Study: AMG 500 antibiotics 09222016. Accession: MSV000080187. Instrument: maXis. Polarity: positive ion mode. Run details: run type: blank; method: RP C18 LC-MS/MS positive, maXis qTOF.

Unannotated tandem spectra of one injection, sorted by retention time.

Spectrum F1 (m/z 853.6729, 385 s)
853.674 → 100
851.742 → 1
850.715 → 1
850.564 → 1
849.713 → 3
841.978 → 1
822.960 → 1
809.000 → 2
807.991 → 2
689.583 → 1
599.236 → 1
543.962 → 1
339.929 → 1
312.295 → 1
311.293 → 3
306.715 → 1
305.153 → 1
284.263 → 1
283.263 → 2
175.131 → 1
166.124 → 1
117.089 → 1
87.047 → 2

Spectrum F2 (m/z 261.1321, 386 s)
261.131 → 100
259.241 → 11
259.122 → 14
231.247 → 8
220.865 → 15
131.086 → 10

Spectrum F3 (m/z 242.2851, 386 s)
242.286 → 100
147.121 → 12
146.943 → 3

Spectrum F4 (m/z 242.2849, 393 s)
242.286 → 100
116.968 → 3
83.243 → 10
78.036 → 8

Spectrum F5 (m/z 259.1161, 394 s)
259.116 → 100
257.236 → 12
230.248 → 11
97.064 → 13
89.058 → 10

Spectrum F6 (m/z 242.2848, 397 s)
242.287 → 100
95.082 → 7
85.102 → 16

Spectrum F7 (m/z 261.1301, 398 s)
261.134 → 100
260.125 → 39

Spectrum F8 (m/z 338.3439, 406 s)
338.346 → 100
336.237 → 10
321.316 → 8
304.309 → 10
303.302 → 16
283.171 → 5
279.122 → 13
240.232 → 8
179.179 → 10
170.152 → 8
169.156 → 13
167.168 → 4
164.158 → 16
160.109 → 9
156.137 → 13
149.132 → 10
123.115 → 8
111.114 → 13
100.072 → 6
97.102 → 11
83.087 → 12

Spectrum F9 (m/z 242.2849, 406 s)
242.287 → 100
136.125 → 14
85.106 → 10

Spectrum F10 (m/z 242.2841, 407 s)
242.284 → 100
95.053 → 9

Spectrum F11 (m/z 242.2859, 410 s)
242.286 → 100
200.852 → 14

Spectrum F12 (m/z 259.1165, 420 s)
259.115 → 100
240.273 → 5
226.890 → 6
223.169 → 6
191.169 → 8
87.043 → 7

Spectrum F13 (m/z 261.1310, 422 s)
261.132 → 100
259.105 → 19
198.189 → 10

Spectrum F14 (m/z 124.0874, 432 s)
124.087 → 100
83.063 → 13

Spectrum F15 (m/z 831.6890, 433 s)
312.299 → 14
311.296 → 100
284.266 → 19
283.264 → 96

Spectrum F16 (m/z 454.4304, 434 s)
452.484 → 7
438.428 → 10
437.414 → 26
436.413 → 100
412.875 → 9
409.415 → 3
325.336 → 5
271.321 → 16
270.313 → 17
268.306 → 14
268.181 → 6
230.965 → 5
203.128 → 15
193.972 → 3
189.076 → 6
186.141 → 12
184.133 → 63
166.132 → 11
138.129 → 13
98.985 → 21
91.055 → 6
85.099 → 5

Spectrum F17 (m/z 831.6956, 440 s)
313.304 → 2
312.299 → 18
311.295 → 100
284.268 → 18
283.263 → 84

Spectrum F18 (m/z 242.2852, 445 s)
242.288 → 100
206.199 → 11
184.079 → 5
85.101 → 9

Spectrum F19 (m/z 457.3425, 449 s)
457.347 → 100
455.439 → 6
455.258 → 8
444.357 → 14
437.424 → 14
436.408 → 3
411.284 → 5
339.777 → 4
147.107 → 8
93.072 → 10
87.040 → 14

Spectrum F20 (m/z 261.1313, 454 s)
261.129 → 100
259.121 → 22
89.060 → 10

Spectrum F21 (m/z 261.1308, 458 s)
261.131 → 100
259.104 → 10
218.189 → 10
198.185 → 9

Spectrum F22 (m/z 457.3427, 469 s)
457.349 → 100
455.340 → 11
437.433 → 17
436.415 → 4
415.370 → 6
411.269 → 15
369.334 → 15
346.243 → 9
342.193 → 10
298.147 → 5
289.152 → 6
213.013 → 7
191.178 → 12
188.040 → 7
138.134 → 11
133.084 → 10
132.083 → 5
120.057 → 5
81.070 → 4

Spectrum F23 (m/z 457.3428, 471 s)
457.345 → 100
455.182 → 2
455.144 → 2
451.096 → 3
439.385 → 3
436.387 → 2
315.301 → 3
217.100 → 2
185.146 → 2
184.123 → 4
181.120 → 2
111.117 → 3
102.955 → 4
98.982 → 2

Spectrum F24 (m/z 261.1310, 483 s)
261.131 → 100
259.124 → 11
225.089 → 9
219.215 → 6

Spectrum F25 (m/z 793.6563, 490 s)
793.655 → 100
791.139 → 1
790.931 → 1
790.701 → 1
518.277 → 1
475.453 → 1
447.306 → 1
435.367 → 2
417.965 → 1
363.850 → 1
339.291 → 1
333.272 → 1
313.300 → 5
312.299 → 11
311.293 → 8
298.276 → 1
286.278 → 1
285.264 → 2
284.266 → 7
284.236 → 1
283.261 → 4
235.096 → 1
184.073 → 1
166.131 → 1
119.100 → 1
117.090 → 2
93.068 → 1
81.072 → 1

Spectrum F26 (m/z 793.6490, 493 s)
793.655 → 100
737.505 → 1
605.545 → 1
509.399 → 2
397.273 → 1
366.240 → 1
337.244 → 1
314.308 → 1
313.303 → 5
313.196 → 1
312.297 → 9
311.292 → 9
285.276 → 3
284.690 → 1
284.265 → 9
283.265 → 8
247.251 → 1
243.165 → 1
239.096 → 1
206.141 → 1
178.133 → 1
175.129 → 1
157.127 → 1
153.130 → 1
150.101 → 1
117.090 → 2
99.080 → 1
87.049 → 1

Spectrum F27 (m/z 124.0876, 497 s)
124.088 → 100
83.060 → 11

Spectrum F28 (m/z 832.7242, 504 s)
832.722 → 100
830.708 → 2
829.568 → 2
828.680 → 2
813.804 → 2
739.913 → 2
551.270 → 3
549.408 → 2
364.296 → 2
322.164 → 3
312.300 → 4
311.295 → 33
309.293 → 3
291.220 → 4
283.258 → 12
250.293 → 2
247.156 → 2
233.172 → 4
232.175 → 2
184.075 → 3
175.130 → 2
170.111 → 2
151.079 → 2
131.035 → 3
117.090 → 4
108.084 → 2
87.045 → 3
81.069 → 2

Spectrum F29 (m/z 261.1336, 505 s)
261.133 → 100
244.153 → 17
185.097 → 12

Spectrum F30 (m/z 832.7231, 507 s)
832.726 → 100
830.694 → 2
690.003 → 2
668.653 → 4
550.237 → 2
546.528 → 2
506.353 → 2
378.179 → 2
325.306 → 2
312.300 → 9
311.786 → 2
311.294 → 47
310.284 → 2
309.276 → 6
292.220 → 2
285.266 → 3
283.264 → 9
273.189 → 2
233.174 → 2
232.169 → 2
206.138 → 2
203.131 → 4
175.129 → 2
175.096 → 2
117.088 → 4
110.108 → 2
87.045 → 7
81.032 → 3

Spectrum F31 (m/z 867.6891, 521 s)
867.689 → 100
864.741 → 3
863.744 → 3
594.285 → 11
593.274 → 37
592.271 → 12
591.268 → 2
534.256 → 8
533.257 → 31
519.241 → 3
506.230 → 2
505.225 → 7
492.254 → 2
488.256 → 2
462.234 → 2
461.238 → 9
460.225 → 11
459.219 → 9
447.220 → 8
446.209 → 4
445.202 → 6
432.193 → 3
431.188 → 4
312.297 → 5
311.296 → 4
298.282 → 2
297.285 → 4
99.082 → 3

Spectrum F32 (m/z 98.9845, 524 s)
99.021 → 13
98.985 → 100
98.072 → 20

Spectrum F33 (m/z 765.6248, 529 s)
765.622 → 100
763.639 → 1
312.298 → 1
311.294 → 1
284.266 → 1
283.262 → 1
215.148 → 1
175.133 → 1
117.089 → 1
115.074 → 1
108.087 → 1

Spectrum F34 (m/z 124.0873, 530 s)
124.088 → 100
83.061 → 18

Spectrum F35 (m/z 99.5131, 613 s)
98.009 → 9
97.010 → 100
96.011 → 16
92.951 → 6
88.004 → 73
87.005 → 12
74.938 → 5

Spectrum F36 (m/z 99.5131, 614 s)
98.006 → 18
97.011 → 100
96.087 → 2
96.009 → 49
90.947 → 4
88.005 → 20
87.005 → 59
83.993 → 6
81.940 → 4
75.946 → 3
74.938 → 12

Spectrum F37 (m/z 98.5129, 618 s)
97.010 → 30
96.010 → 99
95.012 → 16
90.949 → 10
88.024 → 8
88.003 → 14
87.004 → 100
86.007 → 2

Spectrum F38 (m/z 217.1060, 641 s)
217.104 → 100
213.888 → 6
204.932 → 12
203.931 → 15
198.182 → 14
195.978 → 12
178.999 → 4
175.978 → 12
173.087 → 8
166.002 → 17
154.992 → 12
151.938 → 11
128.949 → 10
118.971 → 14
117.971 → 14
100.969 → 12

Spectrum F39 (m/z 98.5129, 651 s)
96.009 → 100
95.014 → 26
90.948 → 10
88.956 → 12
87.004 → 43
86.010 → 7

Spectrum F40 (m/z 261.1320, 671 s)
261.129 → 100
259.121 → 11
244.877 → 7
228.895 → 9
216.810 → 6
208.882 → 10
143.988 → 12
124.085 → 11

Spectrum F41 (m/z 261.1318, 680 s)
261.133 → 100
259.114 → 20
224.834 → 10
199.173 → 9
195.966 → 14
168.968 → 16
116.962 → 18

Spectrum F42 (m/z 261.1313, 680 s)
261.133 → 100
259.114 → 11
244.099 → 3
239.877 → 4
224.903 → 4
219.020 → 8
215.083 → 5
200.090 → 8
165.982 → 4
147.057 → 7
134.971 → 5
134.955 → 5
118.921 → 4

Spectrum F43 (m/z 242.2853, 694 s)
242.287 → 100
201.180 → 17

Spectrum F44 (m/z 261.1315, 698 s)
261.132 → 100
259.117 → 5
236.880 → 6
231.248 → 8

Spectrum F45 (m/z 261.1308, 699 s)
261.132 → 100
259.111 → 14
190.868 → 6
118.088 → 11

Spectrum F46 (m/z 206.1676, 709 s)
206.165 → 18
191.145 → 100
190.890 → 11
165.116 → 11

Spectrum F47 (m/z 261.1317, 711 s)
261.131 → 100
259.248 → 20
259.208 → 10
244.207 → 11
190.872 → 5
185.103 → 19

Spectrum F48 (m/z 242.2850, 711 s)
242.286 → 100
228.753 → 13
184.068 → 9
85.103 → 4

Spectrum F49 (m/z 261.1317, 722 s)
261.130 → 100
259.251 → 8
259.211 → 10
249.917 → 12
233.918 → 8
204.910 → 8
142.084 → 5
136.076 → 7
134.091 → 9

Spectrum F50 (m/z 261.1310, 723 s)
261.130 → 100
259.115 → 21
236.874 → 9
187.131 → 13
178.915 → 8
176.081 → 7
160.099 → 9

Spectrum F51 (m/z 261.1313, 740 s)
261.130 → 100
241.267 → 10
208.876 → 11
191.134 → 11
